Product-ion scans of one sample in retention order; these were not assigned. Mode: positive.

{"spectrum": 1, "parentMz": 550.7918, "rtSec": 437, "mass": [70.0656,136.0757,155.0815,183.1490,217.1334,230.1132,231.1163,235.1438,263.1385,337.2229], "int": [3098,1832,1362,1346,1106,9999,1032,1297,1153,1632]}

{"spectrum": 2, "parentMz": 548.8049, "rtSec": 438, "mass": [70.0656,136.0757,155.0815,183.1490,217.1333,230.1131,235.1435,245.1279,263.1386,337.2232], "int": [3029,1561,1316,1152,1017,9999,1186,947,1069,1315]}

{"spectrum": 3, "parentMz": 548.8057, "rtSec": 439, "mass": [70.0657,136.0757,155.0816,183.1492,213.0871,217.1334,230.1133,235.1442,263.1387,337.2232], "int": [2771,1670,1266,1143,918,1029,9999,1271,1115,1404]}

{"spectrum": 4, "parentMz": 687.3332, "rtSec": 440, "mass": [70.0658,167.0818,185.0935,229.1547,288.1189,440.2501,534.2173,619.2730,678.8204,687.3306], "int": [2134,599,465,9999,1093,2419,654,422,699,5566]}

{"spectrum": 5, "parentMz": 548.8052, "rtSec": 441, "mass": [70.0658,136.0757,155.0816,183.1493,213.0867,217.1332,230.1133,235.1440,263.1387,337.2237], "int": [2685,1711,1251,1185,845,1028,9999,1106,1152,1301]}

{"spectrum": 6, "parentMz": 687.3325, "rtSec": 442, "mass": [70.0658,167.0817,212.1036,217.0822,229.1548,230.1580,288.1195,440.2503,534.2203,687.3315], "int": [2705,767,1477,2035,9999,1100,904,2106,710,4182]}

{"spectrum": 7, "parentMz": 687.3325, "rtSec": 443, "mass": [70.0658,167.0818,212.1034,217.0822,229.1550,230.1580,288.1193,440.2507,534.2211,687.3323], "int": [2326,724,1554,1993,9999,1261,1050,2453,822,3977]}

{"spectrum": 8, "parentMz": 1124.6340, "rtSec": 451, "mass": [70.0661,199.1444,296.1962,344.1812,455.2644,583.3242,781.4595,926.4957,1124.6315], "int": [230,306,252,1142,835,2021,1173,3361,9999]}

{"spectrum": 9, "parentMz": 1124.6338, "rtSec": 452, "mass": [70.0655,199.1443,344.1813,455.2641,472.2381,583.3230,781.4589,926.4954,1124.6320], "int": [234,219,1100,912,446,2257,1315,3352,9999]}

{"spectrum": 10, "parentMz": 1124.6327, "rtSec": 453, "mass": [199.1440,296.1959,342.1809,344.1817,455.2653,472.2395,583.3234,781.4596,926.4971,1124.6329], "int": [256,226,915,1092,774,547,2086,1039,3405,9999]}

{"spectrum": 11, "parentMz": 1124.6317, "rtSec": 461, "mass": [342.1807,344.1811,454.2284,455.2651,472.2397,583.3235,653.4019,781.4608,926.4966,1124.6337], "int": [1136,1360,594,1553,882,5034,661,2036,4314,9999]}

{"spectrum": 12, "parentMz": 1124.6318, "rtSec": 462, "mass": [342.1804,344.1806,455.2642,472.2390,583.3227,653.4008,781.4591,926.4957,927.4982,1124.6315], "int": [1041,1146,1366,698,4465,646,2012,4397,2218,9999]}

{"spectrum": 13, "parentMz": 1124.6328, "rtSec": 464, "mass": [342.1801,344.1806,454.2277,455.2635,472.2388,583.3222,653.3997,781.4582,926.4949,1124.6305], "int": [1008,1119,525,1352,782,4423,560,1943,4101,9999]}

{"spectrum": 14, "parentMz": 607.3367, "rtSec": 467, "mass": [70.0658,120.0816,136.0752,183.1495,213.1602,230.1134,337.2233,607.3336], "int": [2549,402,1102,1097,765,9999,1195,1570]}

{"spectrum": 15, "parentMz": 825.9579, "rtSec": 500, "mass": [70.0654,199.1075,227.1025,230.1138,296.1972,331.1615,344.1811,395.2664,583.3226,725.4174], "int": [1188,1271,3942,2561,1791,1926,9999,1137,1876,4548]}

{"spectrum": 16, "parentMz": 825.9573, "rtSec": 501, "mass": [70.0659,199.1077,227.1024,230.1136,296.1976,331.1604,344.1814,583.3226,626.3504,725.4185], "int": [929,1443,3359,2668,1772,1889,9999,1772,912,4270]}

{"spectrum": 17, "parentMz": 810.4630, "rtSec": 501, "mass": [70.0658,215.1405,263.1386,360.1915,810.4639], "int": [590,486,2680,9999,2715]}

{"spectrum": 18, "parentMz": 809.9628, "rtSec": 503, "mass": [70.0656,200.1396,263.1396,360.1921], "int": [569,471,2279,9999]}

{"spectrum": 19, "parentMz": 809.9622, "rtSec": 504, "mass": [72.0814,195.1134,200.1387,228.1341,263.1389,360.1916], "int": [224,226,402,251,2178,9999]}

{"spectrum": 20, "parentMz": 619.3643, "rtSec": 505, "mass": [70.0657,132.1022,199.1441,227.1027,231.1704,344.1823,457.2660,540.0078,619.3618], "int": [8173,9999,5590,7553,4946,3823,9647,5927,5991]}

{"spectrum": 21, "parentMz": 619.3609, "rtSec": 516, "mass": [70.0656,213.1593,227.1025,312.2274,344.1816,540.0057], "int": [9999,7333,3357,5336,6655,8964]}

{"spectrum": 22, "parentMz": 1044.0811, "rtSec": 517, "mass": [70.0655,101.0712,148.0601,245.1133,342.1814,827.4313,1044.0813], "int": [1074,384,477,9999,589,2023,5517]}

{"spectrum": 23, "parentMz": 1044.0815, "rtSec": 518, "mass": [70.0659,148.0614,245.1133,308.1965,342.1812,455.2644,583.3251,827.4268,1032.6083,1044.0822], "int": [920,428,9999,446,941,803,1157,2008,473,5541]}

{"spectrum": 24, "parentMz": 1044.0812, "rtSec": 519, "mass": [70.0658,245.1129,342.1795,373.1720,583.3229,827.4266,1044.0807], "int": [299,9999,501,546,1026,1429,8573]}

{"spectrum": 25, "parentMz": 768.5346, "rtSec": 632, "mass": [376.2592,393.2860,398.2405,582.8578], "int": [9999,3933,6991,491]}

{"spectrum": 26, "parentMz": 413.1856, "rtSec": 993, "mass": [81.0715,133.1026,273.0283,413.1853], "int": [593,477,1875,9999]}

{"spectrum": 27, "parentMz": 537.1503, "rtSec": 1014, "mass": [73.0474,207.0328,223.0637,225.0430,266.9991,281.0509,285.0099,299.0616,355.0693,371.1005], "int": [7587,2512,8940,3984,4018,3747,5126,4765,7148,9999]}

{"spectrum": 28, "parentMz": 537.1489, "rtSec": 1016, "mass": [73.0474,207.0322,223.0636,225.0432,266.9988,281.0505,285.0098,299.0616,355.0698,371.1006], "int": [6948,2322,8847,3903,4067,3962,4577,4379,6928,9999]}

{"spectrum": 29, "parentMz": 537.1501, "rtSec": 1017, "mass": [73.0474,207.0322,223.0633,225.0429,266.9987,281.0507,285.0093,299.0615,355.0695,371.1006], "int": [7187,2439,9125,3823,4011,3774,5082,4177,6987,9999]}

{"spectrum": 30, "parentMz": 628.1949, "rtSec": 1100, "mass": [73.0473,223.0637,225.0437,266.9990,281.0515,285.0093,299.0620,355.0700,371.1011,445.1192], "int": [3527,6952,2286,2484,2507,2981,2966,4213,9999,1752]}

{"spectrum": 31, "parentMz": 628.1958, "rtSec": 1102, "mass": [73.0474,223.0635,225.0431,266.9989,281.0510,285.0094,299.0615,355.0699,371.1010,445.1200], "int": [3366,5912,1924,2005,2276,2448,2585,3955,9999,1920]}

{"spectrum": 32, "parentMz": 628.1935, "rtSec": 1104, "mass": [73.0475,223.0636,225.0430,266.9988,281.0510,285.0098,299.0616,355.0695,371.1008,445.1200], "int": [3881,6728,2171,2539,2761,2929,2890,4558,9999,1824]}

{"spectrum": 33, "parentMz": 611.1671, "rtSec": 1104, "mass": [73.0476,223.0637,225.0431,266.9988,281.0512,285.0100,299.0617,355.0697,371.1007,445.1187], "int": [7021,7348,2189,3835,1846,4631,2136,9281,9999,1499]}

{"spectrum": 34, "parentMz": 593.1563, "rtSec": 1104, "mass": [73.0475,149.0446,221.0845,239.0950,267.0003,281.0505,285.0094,299.0620,355.0693,400.9852], "int": [4902,1494,2759,2112,1958,1861,2900,2113,9999,569]}

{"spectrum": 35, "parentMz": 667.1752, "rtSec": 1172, "mass": [73.0474,147.0658,149.0453,221.0842,225.0429,239.0949,341.0180,355.0692,359.0280,429.0880], "int": [5869,2315,2605,2700,2037,2059,2937,3894,3144,9999]}

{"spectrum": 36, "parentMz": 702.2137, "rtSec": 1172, "mass": [73.0473,223.0636,266.9991,281.0506,285.0100,299.0616,355.0699,359.0290,371.1012,445.1198], "int": [5029,7114,2793,3469,3603,4453,7323,2710,9999,4394]}

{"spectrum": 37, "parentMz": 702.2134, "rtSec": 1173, "mass": [73.0474,223.0635,266.9989,281.0507,285.0101,299.0617,355.0694,359.0282,371.1007,445.1194], "int": [4741,8217,3130,4135,3613,4309,6479,2534,9999,4924]}

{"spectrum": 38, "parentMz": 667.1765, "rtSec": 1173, "mass": [73.0474,147.0658,149.0450,221.0844,225.0428,239.0947,341.0175,355.0696,359.0285,429.0876], "int": [5834,2229,2761,2922,2163,2386,3166,3632,3745,9999]}

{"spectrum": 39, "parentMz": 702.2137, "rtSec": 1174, "mass": [73.0472,223.0635,266.9998,281.0506,285.0097,297.0819,299.0619,355.0698,371.1010,445.1197], "int": [5546,8002,2956,3806,4043,2676,4665,6904,9999,4228]}

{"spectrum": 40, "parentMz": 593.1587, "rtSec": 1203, "mass": [73.0478,149.0453,221.0842,223.0639,239.0959,266.9991,281.0515,285.0106,299.0620,355.0705], "int": [3928,1413,2088,1531,1831,1665,2981,2580,3681,9999]}

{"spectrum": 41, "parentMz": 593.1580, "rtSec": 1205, "mass": [73.0473,149.0454,221.0848,223.0640,239.0951,266.9994,281.0511,285.0102,299.0622,355.0695], "int": [5834,1786,2499,930,2247,1848,2245,3098,3608,9999]}

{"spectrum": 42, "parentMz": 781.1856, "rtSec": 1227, "mass": [73.0476,223.0634,281.0504,299.0623,355.0690,357.0678,371.1000,373.0987,447.1196,781.1846], "int": [1418,1163,688,763,1120,1246,1168,1368,776,9999]}

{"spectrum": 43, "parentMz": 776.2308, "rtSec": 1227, "mass": [73.0474,223.0632,266.9987,281.0506,285.0089,299.0615,355.0692,359.0281,371.1004,445.1189], "int": [4870,6996,3493,4758,3667,5888,9955,3547,9999,4458]}

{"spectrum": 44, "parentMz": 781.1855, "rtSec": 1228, "mass": [73.0474,223.0628,281.0505,299.0628,355.0702,357.0682,371.1010,373.1000,447.1173,781.1863], "int": [1305,1214,748,844,1119,1328,1271,1551,800,9999]}

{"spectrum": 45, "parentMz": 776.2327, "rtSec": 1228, "mass": [73.0474,223.0638,281.0511,285.0098,299.0619,341.0180,355.0695,359.0285,371.1010,445.1188], "int": [4470,6303,5063,3498,5327,3242,9936,2937,9999,3991]}

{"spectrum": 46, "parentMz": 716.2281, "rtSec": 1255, "mass": [73.0473,223.0631,237.0789,281.0508,285.0102,299.0615,355.0695,359.0274,371.1005,445.1189], "int": [4191,2336,9999,2663,2418,2717,4663,2414,4619,2418]}

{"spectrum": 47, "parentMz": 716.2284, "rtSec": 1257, "mass": [73.0476,223.0640,237.0796,281.0513,285.0109,299.0621,355.0694,359.0285,371.1016,429.0885], "int": [4521,2617,9999,2468,2553,2614,4931,2275,4218,2390]}

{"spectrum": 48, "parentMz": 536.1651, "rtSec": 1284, "mass": [73.0478,147.0663,149.0454,221.0851,281.0518,299.0624,344.9778,503.1090,519.1388,536.1661], "int": [3818,4855,5483,1417,9403,9999,1494,3474,2009,2027]}

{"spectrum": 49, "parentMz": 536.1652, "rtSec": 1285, "mass": [73.0475,147.0662,149.0453,167.0562,281.0514,299.0625,344.9780,503.1084,519.1395,536.1658], "int": [3689,4355,4748,1433,9774,9999,1564,3816,2154,2058]}

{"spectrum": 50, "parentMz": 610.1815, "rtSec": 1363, "mass": [73.0474,149.0452,221.0844,239.0954,266.9998,281.0511,285.0099,299.0613,355.0701,610.1840], "int": [6738,2973,4560,3266,3191,3347,3750,3174,9999,7035]}

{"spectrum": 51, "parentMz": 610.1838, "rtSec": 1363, "mass": [73.0474,147.0660,149.0453,221.0845,266.9992,281.0513,285.0098,299.0617,355.0702,610.1841], "int": [8359,3476,3628,5722,4975,4182,4221,3581,9999,6161]}

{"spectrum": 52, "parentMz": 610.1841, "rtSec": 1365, "mass": [73.0475,147.0659,149.0453,221.0846,266.9992,281.0509,285.0097,355.0699,356.0709,610.1841], "int": [6777,3252,3020,5493,4846,4296,3537,9999,3059,6362]}

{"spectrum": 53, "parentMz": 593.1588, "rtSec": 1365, "mass": [73.0475,149.0452,221.0849,239.0959,266.9995,281.0518,285.0108,299.0622,355.0701,418.9949], "int": [4614,1565,2485,1847,1905,1942,2386,2146,9999,390]}

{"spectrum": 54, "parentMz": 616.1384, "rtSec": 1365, "mass": [73.0473,75.0440,149.0461,221.0847,223.0836,268.9974,283.0509,287.0086,301.0600,357.0688], "int": [9211,3069,3024,3384,3535,2998,3769,3914,3947,9999]}

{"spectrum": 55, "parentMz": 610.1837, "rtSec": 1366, "mass": [73.0476,147.0660,149.0453,221.0849,266.9997,281.0514,285.0103,355.0702,356.0708,610.1842], "int": [5805,3144,2654,5043,4450,4025,3103,9999,2749,6049]}

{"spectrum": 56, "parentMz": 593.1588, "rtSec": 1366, "mass": [73.0477,147.0661,149.0451,221.0853,239.0954,266.9998,281.0511,285.0104,299.0625,355.0701], "int": [4350,1316,1562,2651,1860,1826,1859,2333,2002,9999]}

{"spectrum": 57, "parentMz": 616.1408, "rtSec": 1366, "mass": [73.0476,75.0448,149.0455,223.0820,268.9980,283.0503,287.0066,301.0600,357.0680,359.0667], "int": [9850,2721,3368,3879,2859,3968,3174,3025,9999,8361]}

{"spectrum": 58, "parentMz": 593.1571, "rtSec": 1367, "mass": [73.0477,147.0663,149.0454,221.0850,239.0957,266.9998,281.0524,285.0107,299.0626,355.0707], "int": [8134,2199,2573,3462,2409,3786,2834,4179,2614,9999]}

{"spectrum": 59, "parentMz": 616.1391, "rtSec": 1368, "mass": [73.0478,147.0668,149.0455,223.0825,241.0940,268.9974,283.0497,287.0097,301.0608,357.0689], "int": [8058,2947,2791,3834,3185,3267,3377,3300,2820,9999]}

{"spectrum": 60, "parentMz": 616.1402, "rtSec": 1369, "mass": [73.0476,147.0659,149.0448,223.0828,268.9972,283.0489,287.0071,301.0605,357.0695,359.0656], "int": [9999,3269,3795,4318,4961,3272,3774,3178,9673,7258]}

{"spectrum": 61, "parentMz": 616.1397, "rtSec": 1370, "mass": [73.0475,75.0447,149.0457,221.0848,223.0825,268.9976,283.0488,287.0084,301.0611,357.0682], "int": [9999,3073,2697,2478,4173,3582,3320,3256,2747,7515]}

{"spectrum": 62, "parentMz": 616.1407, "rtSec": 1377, "mass": [73.0474,147.0645,149.0447,223.0825,268.9961,283.0484,287.0072,301.0591,357.0677,359.0663], "int": [7354,2477,3108,3923,3122,3034,3450,2670,9999,6843]}

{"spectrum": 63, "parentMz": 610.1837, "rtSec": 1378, "mass": [73.0476,147.0659,149.0452,221.0847,266.9995,281.0513,285.0101,299.0622,355.0702,610.1843], "int": [6777,3393,2983,5566,5087,4365,3833,2890,9999,5932]}

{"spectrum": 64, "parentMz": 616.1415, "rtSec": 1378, "mass": [73.0479,75.0445,149.0453,221.0848,223.0820,239.0949,268.9972,287.0077,357.0680,359.0669], "int": [9999,3135,3111,3017,3781,2607,3464,3035,7985,7238]}

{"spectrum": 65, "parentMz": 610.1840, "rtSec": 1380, "mass": [73.0476,147.0662,149.0454,221.0849,266.9996,281.0517,285.0104,299.0623,355.0705,610.1848], "int": [6782,3171,3066,5556,5136,4306,3679,2883,9999,6284]}

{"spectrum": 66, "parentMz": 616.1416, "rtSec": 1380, "mass": [73.0478,149.0458,221.0855,223.0841,241.0945,268.9970,287.0102,301.0601,357.0690,359.0674], "int": [9535,3613,2940,4593,3616,2958,5571,3753,9999,7831]}

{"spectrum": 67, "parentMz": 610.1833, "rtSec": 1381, "mass": [73.0475,147.0663,149.0453,221.0847,266.9996,281.0516,285.0102,299.0621,355.0702,610.1843], "int": [7177,3427,3193,5668,5048,4506,3725,3130,9999,6391]}

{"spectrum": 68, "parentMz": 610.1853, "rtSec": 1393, "mass": [73.0475,149.0453,221.0849,239.0955,266.9995,281.0518,285.0103,299.0626,355.0703,610.1844], "int": [9652,4033,6166,3772,4760,4277,4904,3845,9999,6357]}

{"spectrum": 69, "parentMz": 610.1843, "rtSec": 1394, "mass": [73.0475,147.0662,149.0453,221.0847,266.9995,281.0516,285.0103,299.0621,355.0705,610.1838], "int": [9999,3828,4177,6157,4504,4196,5405,4533,9994,6782]}

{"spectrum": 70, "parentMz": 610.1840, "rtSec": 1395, "mass": [73.0475,149.0453,221.0852,239.0957,266.9998,281.0516,285.0101,299.0624,355.0702,610.1847], "int": [9999,4480,5839,3950,4475,3916,4843,3901,9867,6284]}

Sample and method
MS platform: impact II
Study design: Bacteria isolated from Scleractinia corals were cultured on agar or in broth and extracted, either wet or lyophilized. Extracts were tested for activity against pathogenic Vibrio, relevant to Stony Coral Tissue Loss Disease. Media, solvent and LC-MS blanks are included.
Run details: run type: medium control; medium: seawater medium A
Project: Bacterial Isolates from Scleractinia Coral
